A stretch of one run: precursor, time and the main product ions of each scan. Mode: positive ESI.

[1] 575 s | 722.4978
274.916,52
439.203,56
457.381,52
491.337,50
495.272,123
496.263,50
535.603,61
551.326,244
552.340,83
577.512,89
578.509,105
607.393,340
608.393,109
608.457,79
654.065,60
663.450,145
663.553,51
664.460,88
685.352,52
685.437,999
686.436,132
720.535,52

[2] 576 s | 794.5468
86.099,115
130.158,157
131.098,112
175.132,102
198.992,131
228.136,109
309.145,90
347.171,86
399.241,102
421.240,127
454.872,119
495.267,229
549.438,96
551.325,332
565.565,103
592.727,136
607.396,568
608.400,360
636.052,100
646.512,91
663.452,999
664.455,382

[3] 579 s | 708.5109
86.100,61
134.982,63
236.128,65
317.228,79
380.065,61
489.272,73
495.269,370
495.320,79
496.267,221
496.323,88
527.818,78
551.327,862
552.325,264
553.336,105
607.392,999
608.392,370
609.398,216
663.453,942
664.456,448
665.454,111
705.493,66
708.503,101

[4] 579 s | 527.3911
123.120,124
146.144,84
161.098,71
169.131,69
184.887,104
218.070,95
222.106,109
262.253,95
307.155,69
348.189,98
412.197,87
469.245,71
481.302,76
484.338,87
485.660,87
486.282,86
487.338,67
525.182,100
525.298,131
525.405,76
525.605,73
527.393,999

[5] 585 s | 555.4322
46.994,112
121.064,111
163.111,229
178.123,102
181.126,108
191.118,95
206.116,136
208.131,285
217.118,99
234.112,376
236.128,544
238.791,102
252.124,344
254.139,999
386.234,299
443.281,99
446.256,265
498.347,199
499.359,111
500.366,100
511.405,99
553.398,140

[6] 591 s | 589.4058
82.036,47
173.123,45
174.092,48
176.072,53
197.077,55
197.125,53
199.130,999
200.133,178
201.137,62
245.114,47
286.135,52
304.166,46
319.221,47
321.131,49
361.154,58
413.267,133
417.266,51
445.252,66
497.274,57
498.275,45
587.443,68
587.549,64

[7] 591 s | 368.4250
96.082,78
99.047,39
123.076,63
154.123,81
167.159,53
183.203,116
201.235,53
266.186,61
278.179,55
284.289,66
303.276,39
324.323,86
324.363,91
325.340,105
346.312,81
368.428,999

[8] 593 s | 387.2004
119.058,121
121.029,177
149.024,999
150.007,53
184.886,128
186.889,96
218.917,78
283.155,57
319.193,90
322.323,65
324.321,87
324.375,75
325.346,41
341.198,146
353.321,47
370.320,44
385.156,85
385.251,113
387.201,108

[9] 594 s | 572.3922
135.077,191
151.078,143
202.121,171
219.179,143
220.145,143
225.170,161
239.058,194
248.091,300
248.127,304
248.158,151
266.138,161
277.212,141
288.123,189
332.661,164
400.241,262
427.061,166
460.259,355
512.374,148
553.429,151
569.173,141
569.431,181
572.391,999

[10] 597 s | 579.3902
86.101,122
100.117,120
161.071,118
207.211,111
213.116,122
224.066,109
247.887,124
279.090,112
282.280,208
302.831,122
320.357,124
340.757,126
384.323,133
408.274,111
414.265,132
465.250,151
466.261,124
467.268,217
468.336,126
537.343,193
577.378,196
579.392,999

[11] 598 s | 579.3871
162.905,197
177.074,149
178.102,149
193.025,132
241.110,173
275.101,151
296.296,127
343.020,130
345.203,162
371.163,130
377.122,138
421.321,135
465.240,243
466.247,132
467.262,186
521.427,130
575.203,243
576.544,138
576.878,135
577.378,378
577.490,135
579.390,999

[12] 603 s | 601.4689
83.051,104
117.095,132
130.164,128
165.166,124
165.977,120
176.064,100
181.945,108
185.131,110
226.955,110
268.107,136
268.818,124
299.274,145
323.177,102
331.778,112
400.812,118
431.275,114
435.301,145
444.373,108
476.292,128
599.455,132
599.522,150
601.466,999

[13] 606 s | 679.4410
135.084,189
190.901,147
193.087,233
204.970,162
206.798,164
221.083,186
237.074,240
239.094,460
349.260,171
354.211,171
362.190,147
374.198,193
431.720,157
551.326,338
552.336,250
567.314,206
577.453,240
607.409,198
619.412,189
677.351,157
677.413,512
679.439,999

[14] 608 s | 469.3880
95.089,13
105.071,18
136.116,16
149.135,20
157.084,13
178.171,14
246.040,17
296.320,15
311.288,13
358.346,21
366.825,16
382.236,19
399.460,20
411.053,16
413.204,14
427.255,14
429.324,16
466.343,17
467.389,18
467.459,14
467.543,13
469.387,999

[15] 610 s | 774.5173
66.894,136
181.959,119
195.005,162
215.149,134
219.181,154
261.167,132
277.106,210
297.139,125
300.969,138
306.168,130
313.203,145
335.174,141
420.009,125
581.419,145
712.375,132
714.492,160
715.489,158
771.051,154
772.266,134
772.510,359
772.608,192
774.515,999

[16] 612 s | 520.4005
124.075,159
148.994,118
149.100,203
164.074,118
185.082,114
186.087,123
191.107,520
192.103,135
208.130,348
209.119,295
214.076,118
250.145,999
255.143,118
278.140,260
279.145,236
296.150,181
308.952,136
327.281,116
363.243,120
381.326,138
407.233,123
520.396,632

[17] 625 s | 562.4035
244.750,157
251.047,188
282.279,468
307.109,319
308.113,251
309.326,177
310.311,479
327.338,393
357.703,138
363.174,999
364.178,293
419.234,614
420.232,142
431.328,170
475.298,245
476.300,181
515.306,225
519.269,142
559.286,216
559.399,240
559.516,380
560.522,251

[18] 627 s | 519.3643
151.068,134
176.066,118
180.869,118
213.005,141
251.047,126
252.296,118
274.103,118
284.991,124
290.220,134
307.109,168
351.172,116
363.175,143
399.365,130
407.236,134
408.237,145
419.247,118
477.312,192
479.269,141
516.364,221
516.412,124
517.322,149
519.370,999

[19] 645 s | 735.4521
142.934,653
164.956,679
175.044,987
218.928,871
257.131,730
330.196,743
366.911,743
368.066,743
378.311,999
385.740,935
431.096,679
435.241,679
477.311,704
494.342,794
499.371,807
516.356,692
541.321,704
690.533,653
731.536,653
732.556,704
732.601,858
733.482,807

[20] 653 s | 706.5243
176.068,235
184.890,220
216.921,214
250.116,220
328.919,199
356.706,223
389.176,208
394.228,211
418.255,223
439.282,229
466.301,214
594.398,617
595.418,217
621.282,211
647.369,226
663.464,247
680.670,208
702.510,254
703.456,226
703.506,229
704.479,269
706.520,999

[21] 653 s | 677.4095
115.073,163
176.062,139
208.058,122
238.950,124
286.153,141
312.836,136
334.244,124
371.171,170
387.230,172
432.881,146
441.138,134
495.244,163
511.321,124
512.832,155
531.987,146
573.496,124
615.568,158
661.437,131
661.524,153
674.672,146
675.473,205
677.407,999

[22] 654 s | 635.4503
107.966,57
162.013,62
176.064,64
179.106,57
226.949,90
228.148,56
281.174,65
310.306,71
323.995,62
399.253,66
409.181,103
411.234,65
467.264,60
521.311,170
522.307,111
523.321,202
524.324,71
574.450,66
615.253,57
633.436,447
633.583,57
635.450,999

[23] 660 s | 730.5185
130.164,124
157.123,147
158.960,126
161.083,124
176.061,149
203.123,145
219.078,122
237.079,126
239.084,171
291.120,126
295.116,135
298.098,130
299.114,139
318.004,135
342.769,135
355.097,128
615.527,122
618.396,151
675.229,130
686.436,153
728.513,430
730.519,999

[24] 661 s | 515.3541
102.091,169
110.065,223
158.966,253
175.030,205
177.053,154
184.893,293
202.052,190
215.178,172
226.956,163
230.980,178
255.233,166
265.079,154
398.302,184
416.980,154
469.307,293
471.288,214
473.387,178
513.326,226
513.369,257
513.409,245
513.529,175
515.359,999

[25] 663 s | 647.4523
149.060,105
181.086,108
193.050,358
211.060,307
216.924,167
226.951,111
229.071,268
286.144,167
304.158,237
322.177,142
350.165,120
363.165,133
363.191,168
416.268,111
441.249,108
462.290,108
475.314,154
535.339,114
576.980,110
587.431,113
588.429,151
647.451,999

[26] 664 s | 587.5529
97.100,106
138.140,114
152.075,108
162.051,106
166.903,139
206.896,106
227.219,147
242.845,104
243.292,110
255.169,112
313.199,110
349.807,130
371.156,124
383.015,124
447.308,106
455.383,110
476.932,116
527.438,116
545.333,110
557.080,122
585.531,133
587.551,999

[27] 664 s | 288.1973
90.975,91
91.058,136
117.059,102
123.088,79
132.045,132
133.054,79
146.057,79
147.068,264
157.082,108
168.081,93
175.063,800
176.063,100
177.072,142
186.054,303
187.057,87
188.070,355
189.096,118
190.085,112
198.102,102
202.088,171
286.188,99
288.199,999

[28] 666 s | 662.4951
105.067,94
132.989,97
166.907,86
197.083,88
203.126,94
224.165,85
226.950,157
261.172,89
280.151,82
294.942,85
299.276,80
320.978,114
330.800,86
367.326,89
392.910,98
426.834,94
459.811,97
469.917,80
551.460,100
607.379,92
659.502,86
662.496,999

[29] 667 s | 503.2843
80.952,441
162.051,434
173.039,428
175.030,764
176.086,341
184.890,714
216.925,298
221.111,385
243.015,304
264.968,410
276.124,372
281.071,298
325.185,310
353.231,347
371.167,379
410.388,304
443.367,428
457.277,999
487.402,304
501.142,316
501.349,310
501.413,323

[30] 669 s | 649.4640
167.069,129
176.065,91
193.054,72
211.059,177
211.078,101
213.077,182
229.071,130
230.074,92
423.196,81
425.209,90
477.306,91
535.324,108
536.328,129
537.338,273
537.378,119
538.330,129
589.441,136
591.440,77
625.924,79
646.467,76
647.446,637
649.463,999

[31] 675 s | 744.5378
115.077,57
186.122,56
203.136,67
234.088,67
244.139,96
251.097,98
269.102,85
307.137,57
308.148,81
363.936,57
460.270,84
572.399,77
684.522,100
685.523,79
685.627,62
686.512,67
687.491,77
701.447,56
741.511,68
741.907,63
742.519,199
744.539,999

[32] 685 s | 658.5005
80.949,67
82.948,54
158.967,54
174.961,58
179.073,78
226.952,91
289.945,53
302.092,52
304.211,52
315.196,54
322.123,55
337.969,53
389.251,58
432.240,81
480.418,59
511.245,58
544.359,247
545.370,129
546.368,341
547.381,112
656.487,605
658.503,999

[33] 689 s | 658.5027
189.057,36
190.128,27
194.237,26
208.130,25
225.071,47
226.955,47
267.085,28
358.963,27
395.295,27
412.134,31
416.242,34
434.261,89
437.213,27
489.330,51
544.360,38
546.310,31
546.381,150
547.382,99
556.492,27
601.440,39
656.490,121
658.503,999

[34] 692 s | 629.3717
98.097,58
101.057,74
115.075,68
133.104,72
158.964,67
161.019,57
175.032,61
183.062,64
184.892,67
216.938,59
256.914,81
265.187,115
270.981,60
283.264,58
299.118,54
329.178,57
343.907,55
425.209,67
447.885,68
497.351,96
627.326,61
629.372,999

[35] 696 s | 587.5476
90.980,236
105.069,154
110.060,115
122.983,139
134.018,117
175.951,123
176.075,143
200.182,170
200.949,123
216.924,123
235.176,121
246.036,128
301.175,163
339.974,139
350.989,139
396.105,146
403.223,117
416.803,119
422.247,128
573.396,139
584.666,128
587.548,999

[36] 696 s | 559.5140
123.118,134
134.999,176
158.962,198
176.067,132
201.109,121
205.041,112
226.950,184
259.287,132
265.871,134
298.026,114
341.887,114
351.119,119
357.144,121
358.153,110
371.169,130
398.010,123
428.990,116
438.907,132
461.262,112
516.316,171
517.367,110
559.517,999

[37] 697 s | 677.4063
132.992,154
147.080,135
155.065,133
163.034,128
175.032,140
176.064,140
195.102,131
216.959,140
226.939,124
232.895,137
262.112,135
266.916,128
269.991,133
314.984,181
336.940,236
469.369,128
495.262,147
497.016,124
551.326,174
640.400,121
675.530,137
677.409,999

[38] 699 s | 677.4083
162.073,146
174.956,143
206.895,162
218.923,165
233.132,146
247.213,168
258.005,182
265.230,157
270.971,171
273.182,168
310.341,151
321.869,146
353.018,151
376.231,168
512.342,162
558.937,162
611.486,160
655.912,160
674.526,242
675.458,264
675.659,146
677.413,999

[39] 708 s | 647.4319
213.126,36
226.948,54
298.228,35
342.085,33
376.168,34
378.822,39
475.267,40
479.916,41
515.988,33
548.430,48
553.353,39
558.269,52
599.496,33
602.917,40
608.419,999
608.563,36
609.423,493
610.163,37
610.421,66
613.015,36
613.911,35
647.433,138

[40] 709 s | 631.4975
47.005,104
113.973,85
159.041,101
186.999,108
220.927,98
265.188,129
298.974,98
366.158,95
406.378,88
418.251,353
443.295,96
474.314,979
475.314,248
527.358,85
529.725,119
530.375,537
531.377,331
586.435,999
586.512,103
587.433,447
588.443,85
628.762,119

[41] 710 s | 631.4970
90.974,94
142.946,120
158.965,212
172.114,99
226.947,171
342.221,126
347.252,103
375.394,99
397.757,97
418.249,162
419.258,143
474.314,526
475.312,240
476.322,144
497.259,114
530.372,999
531.382,458
533.796,88
586.437,580
587.438,230
588.450,108
629.186,89

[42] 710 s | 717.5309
121.064,114
130.096,132
130.161,593
252.899,116
341.159,127
429.842,132
453.368,175
458.295,154
474.313,307
475.318,227
477.333,134
497.293,127
504.359,116
517.873,123
527.070,132
530.374,797
531.386,259
577.526,118
582.544,120
586.439,999
587.443,261
605.303,252

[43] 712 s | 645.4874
175.031,141
175.916,74
177.084,78
197.075,79
200.111,85
216.928,152
226.951,73
274.882,110
307.116,94
313.207,87
389.199,73
477.002,75
514.782,80
607.807,79
608.416,999
608.476,117
608.518,109
609.427,99
609.637,74
610.437,94
643.396,141
643.924,99

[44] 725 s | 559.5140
69.056,139
90.976,177
140.977,137
158.963,233
162.049,244
213.111,130
216.920,455
217.920,134
226.952,289
252.904,152
298.976,132
300.970,152
332.968,146
340.035,164
348.077,134
352.799,204
352.893,137
356.900,137
504.156,128
515.426,137
557.431,137
559.516,999

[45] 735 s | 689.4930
80.948,133
125.024,133
156.071,157
158.964,252
159.063,148
175.037,144
177.071,159
200.956,126
204.062,128
206.109,133
208.918,135
231.103,157
384.172,126
422.896,126
459.295,137
465.243,130
506.356,135
545.422,137
587.375,135
686.443,177
687.452,164
689.491,999

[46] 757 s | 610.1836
106.966,130
135.001,326
147.068,280
167.055,267
219.046,143
221.087,427
222.087,126
239.094,410
240.095,196
266.994,160
281.054,179
285.011,501
299.063,458
344.977,168
355.069,999
356.069,446
357.064,444
358.058,185
400.981,259
415.036,404
418.992,444
489.053,137

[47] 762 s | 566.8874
94.999,98
101.061,126
134.019,119
153.906,93
158.965,454
160.030,91
162.054,170
163.051,96
176.080,133
178.029,107
216.930,93
226.954,999
229.013,98
233.186,142
283.272,103
301.309,105
303.203,95
310.307,140
311.314,105
327.331,110
435.063,95
521.353,93

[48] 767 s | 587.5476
90.982,140
122.981,240
158.961,160
194.040,169
218.071,137
226.955,163
226.978,175
279.168,240
299.972,137
307.012,140
309.322,155
313.043,166
391.891,135
404.749,137
422.987,152
448.981,137
499.283,146
510.818,149
538.362,152
543.443,149
584.412,146
587.548,999

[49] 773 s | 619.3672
60.066,103
212.096,112
216.929,114
226.946,259
239.146,116
242.304,96
266.019,100
271.199,103
280.024,100
323.879,96
326.995,96
350.108,98
537.395,132
573.344,127
573.376,140
574.363,125
594.389,118
614.431,100
615.567,120
616.576,123
617.472,143
619.359,999

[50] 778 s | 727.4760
685.440,999
686.442,738
687.445,184
688.450,36

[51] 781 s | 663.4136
87.040,33
158.952,49
175.124,54
226.936,43
245.012,32
303.153,39
307.091,31
320.845,32
383.119,93
439.178,307
439.245,49
440.179,125
495.236,999
496.240,396
497.239,34
551.294,805
552.299,301
553.300,134
607.353,489
608.357,248
609.362,49
663.414,149

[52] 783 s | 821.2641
90.966,36
157.113,33
158.087,60
158.935,66
159.060,38
162.074,30
177.090,35
331.169,32
560.945,31
569.579,33
628.750,32
685.316,999
685.458,32
686.314,421
687.314,74
688.338,38
756.924,43
818.487,111
819.488,47
819.566,36

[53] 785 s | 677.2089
383.039,60
439.074,101
495.120,745
496.124,173
550.833,33
551.169,999
552.171,212
607.213,949
608.215,204
663.259,642
664.261,140
677.210,77

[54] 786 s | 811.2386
106.945,143
145.090,146
147.031,139
148.066,148
149.054,134
150.075,171
151.039,178
216.954,136
261.979,168
262.124,166
270.927,143
312.763,139
336.876,146
591.906,148
657.350,143
664.340,136
685.316,999
686.322,504
687.326,203
706.176,156
717.482,141
807.421,131

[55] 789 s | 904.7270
154.120,77
179.052,79
226.952,88
241.177,119
241.236,63
242.192,73
242.285,999
243.124,132
243.288,191
243.942,92
244.223,64
362.920,81
392.796,65
447.894,63
498.911,92
607.386,176
663.450,159
664.460,100
685.433,89
685.528,70
821.430,116
904.720,67

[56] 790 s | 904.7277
90.978,63
110.124,43
124.087,42
158.967,41
226.952,44
226.990,43
240.234,44
241.175,82
242.284,999
243.288,216
245.166,47
246.238,45
362.926,84
430.915,76
498.900,105
607.388,179
608.383,113
663.451,164
664.456,115
665.453,66
770.863,47
904.723,73

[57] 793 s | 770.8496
90.979,90
109.080,61
110.073,156
111.072,54
111.090,63
130.017,56
158.964,115
226.952,999
294.939,97
320.864,47
362.855,64
362.926,385
401.492,55
422.880,58
430.916,388
489.945,55
493.913,54
498.901,63
566.886,47
581.536,50
685.447,61
728.812,47

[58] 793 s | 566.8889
90.977,242
94.860,98
158.840,102
158.965,506
160.964,78
185.889,71
221.960,71
226.951,999
227.884,90
227.954,161
292.911,74
294.874,85
294.946,95
295.940,70
302.861,74
302.971,79
310.320,88
340.829,71
362.918,102
401.177,93
497.432,76
521.376,81

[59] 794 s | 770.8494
90.976,194
104.101,115
110.073,295
195.006,226
216.926,91
218.917,80
226.951,999
268.937,89
288.832,85
294.943,165
301.896,92
338.996,91
341.049,100
346.782,82
362.926,345
375.232,89
381.027,91
383.059,97
430.913,305
502.887,86
573.749,101
580.535,97

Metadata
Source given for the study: Homo sapiens
Acquired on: maXis
Preparation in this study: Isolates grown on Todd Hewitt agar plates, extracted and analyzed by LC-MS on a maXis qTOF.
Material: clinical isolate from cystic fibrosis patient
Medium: Todd Hewitt agar
Data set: CF Strains Todd Hewitt Agar
